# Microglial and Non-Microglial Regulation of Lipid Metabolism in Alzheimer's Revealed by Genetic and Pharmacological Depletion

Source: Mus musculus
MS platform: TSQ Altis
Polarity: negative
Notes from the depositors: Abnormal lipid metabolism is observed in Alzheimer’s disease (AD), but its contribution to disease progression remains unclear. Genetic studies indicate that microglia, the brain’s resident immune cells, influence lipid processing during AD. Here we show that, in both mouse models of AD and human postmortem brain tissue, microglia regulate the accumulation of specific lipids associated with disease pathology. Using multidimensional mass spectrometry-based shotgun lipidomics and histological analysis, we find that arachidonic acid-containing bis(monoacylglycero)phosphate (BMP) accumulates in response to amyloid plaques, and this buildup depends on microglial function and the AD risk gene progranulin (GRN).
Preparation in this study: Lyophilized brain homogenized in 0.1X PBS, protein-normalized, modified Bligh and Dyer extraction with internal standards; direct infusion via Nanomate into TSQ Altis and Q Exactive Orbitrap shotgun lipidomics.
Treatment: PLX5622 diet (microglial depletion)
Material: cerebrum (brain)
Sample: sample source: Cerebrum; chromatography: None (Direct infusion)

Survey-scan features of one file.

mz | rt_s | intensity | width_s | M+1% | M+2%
608.2 | 39 | 2.9e4 | 18 | - | -
949.5 | 39 | 2.8e4 | 7 | - | -
994.7 | 39 | 2.5e4 | 6 | - | -
869.0 | 40 | 4.0e4 | 22 | - | -
991.6 | 40 | 3.0e4 | 6 | - | -
616.4 | 40 | 2.9e4 | 10 | - | -
962.2 | 40 | 2.7e4 | 13 | - | -
710.4 | 40 | 2.5e4 | 5 | - | -
988.3 | 40 | 2.4e4 | 7 | - | -
657.3 | 40 | 2.3e4 | 6 | - | -
990.2 | 40 | 2.3e4 | 4 | - | -
696.2 | 40 | 2.2e4 | 10 | - | -
849.6 | 41 | 5.8e4 | 29 | - | -
850.9 | 41 | 4.0e4 | 4 | - | -
802.0 | 41 | 3.8e4 | 10 | - | -
654.4 | 41 | 3.2e4 | 27 | - | -
921.2 | 41 | 2.8e4 | 10 | - | -
962.8 | 41 | 2.5e4 | 10 | - | -
954.6 | 42 | 2.5e4 | 14 | - | -
939.5 | 42 | 2.4e4 | 7 | - | -
942.5 | 42 | 2.3e4 | 20 | - | -
719.4 | 43 | 4.4e4 | 26 | - | -
712.9 | 43 | 4.4e4 | 6 | - | -
697.6 | 43 | 3.5e4 | 14 | - | -
918.7 | 43 | 2.9e4 | 18 | - | -
926.0 | 43 | 2.4e4 | 6 | - | -
983.5 | 43 | 1.7e4 | 5 | - | -
663.4 | 43 | 4.7e4 | 10 | - | -
908.6 | 43 | 4.6e4 | 7 | - | -
893.5 | 43 | 3.5e4 | 18 | - | -
628.4 | 43 | 2.5e4 | 24 | - | -
997.8 | 43 | 2.4e4 | 11 | - | -
705.9 | 43 | 2.2e4 | 11 | - | -
992.1 | 43 | 2.2e4 | 3 | - | -
753.6 | 44 | 9.7e4 | 26 | - | -
856.8 | 44 | 3.7e4 | 5 | - | -
944.6 | 44 | 3.5e4 | 5 | - | -
853.3 | 44 | 3.2e4 | 6 | - | -
669.8 | 44 | 3.0e4 | 11 | - | -
711.6 | 44 | 2.7e4 | 6 | - | -
963.6 | 44 | 2.6e4 | 6 | - | -
805.6 | 45 | 5.7e4 | 11 | - | -
933.3 | 45 | 3.4e4 | 10 | - | -
634.4 | 45 | 3.3e4 | 4 | - | -
974.5 | 45 | 2.8e4 | 8 | - | -
874.0 | 45 | 2.5e4 | 6 | - | -
966.6 | 46 | 2.9e4 | 12 | - | -
928.5 | 46 | 2.8e4 | 4 | - | -
993.3 | 46 | 1.8e4 | 13 | - | -
650.2 | 46 | 1.5e4 | 7 | - | -
769.7 | 47 | 5.4e4 | 11 | - | -
830.3 | 47 | 4.7e4 | 4 | - | -
958.6 | 47 | 3.4e4 | 22 | - | -
955.6 | 47 | 3.1e4 | 6 | - | -
632.4 | 47 | 2.7e4 | 8 | - | -
815.9 | 47 | 2.7e4 | 10 | - | -
961.4 | 47 | 2.6e4 | 10 | - | -
721.9 | 47 | 2.1e4 | 3 | - | -
811.9 | 47 | 5.0e4 | 6 | - | -
923.0 | 47 | 3.2e4 | 11 | - | -
987.8 | 47 | 3.0e4 | 7 | - | -
989.4 | 47 | 3.0e4 | 5 | 81 | -
972.8 | 47 | 2.9e4 | 9 | - | -
968.0 | 47 | 2.8e4 | 6 | - | -
939.4 | 47 | 2.5e4 | 7 | - | -
964.8 | 47 | 2.0e4 | 6 | - | -
617.9 | 47 | 2.0e4 | 5 | - | -
930.0 | 47 | 1.7e4 | 8 | - | -
641.4 | 48 | 3.6e4 | 16 | - | -
603.1 | 48 | 2.4e4 | 5 | - | -
963.1 | 48 | 2.2e4 | 6 | - | -
950.7 | 49 | 4.0e4 | 9 | - | -
959.8 | 49 | 3.1e4 | 7 | - | -
913.3 | 49 | 2.7e4 | 3 | - | -
949.8 | 49 | 2.6e4 | 9 | - | -
634.8 | 49 | 2.5e4 | 4 | - | -
965.9 | 49 | 2.4e4 | 3 | - | -
610.7 | 49 | 1.9e4 | 3 | - | -
918.2 | 49 | 1.8e4 | 7 | - | -
690.1 | 50 | 2.9e4 | 5 | - | -
673.0 | 50 | 2.8e4 | 7 | - | -
677.0 | 50 | 2.1e4 | 10 | - | -
796.2 | 51 | 4.1e4 | 6 | - | -
829.0 | 51 | 3.9e4 | 7 | - | -
912.4 | 51 | 2.3e4 | 9 | - | -
759.4 | 51 | 6.3e4 | 7 | - | -
831.0 | 51 | 5.6e4 | 4 | - | -
991.7 | 51 | 4.6e4 | 7 | - | -
771.3 | 51 | 4.6e4 | 8 | - | -
932.7 | 51 | 3.5e4 | 8 | - | -
980.0 | 51 | 2.8e4 | 9 | 89 | -
959.2 | 51 | 2.6e4 | 10 | - | -
799.9 | 52 | 4.0e4 | 7 | - | -
964.4 | 52 | 2.9e4 | 7 | - | -
879.2 | 52 | 2.7e4 | 9 | - | -
943.0 | 52 | 2.7e4 | 12 | - | -
996.4 | 52 | 2.5e4 | 5 | - | -
919.7 | 54 | 3.8e4 | 11 | - | -
955.1 | 54 | 2.2e4 | 5 | - | -
960.6 | 55 | 3.1e4 | 17 | - | -
970.2 | 55 | 2.8e4 | 6 | - | -
958.3 | 55 | 2.5e4 | 6 | - | -
718.3 | 55 | 3.6e4 | 6 | - | -
665.7 | 55 | 3.0e4 | 7 | - | -
981.4 | 56 | 2.7e4 | 9 | - | -
890.1 | 57 | 6.3e4 | 6 | - | -
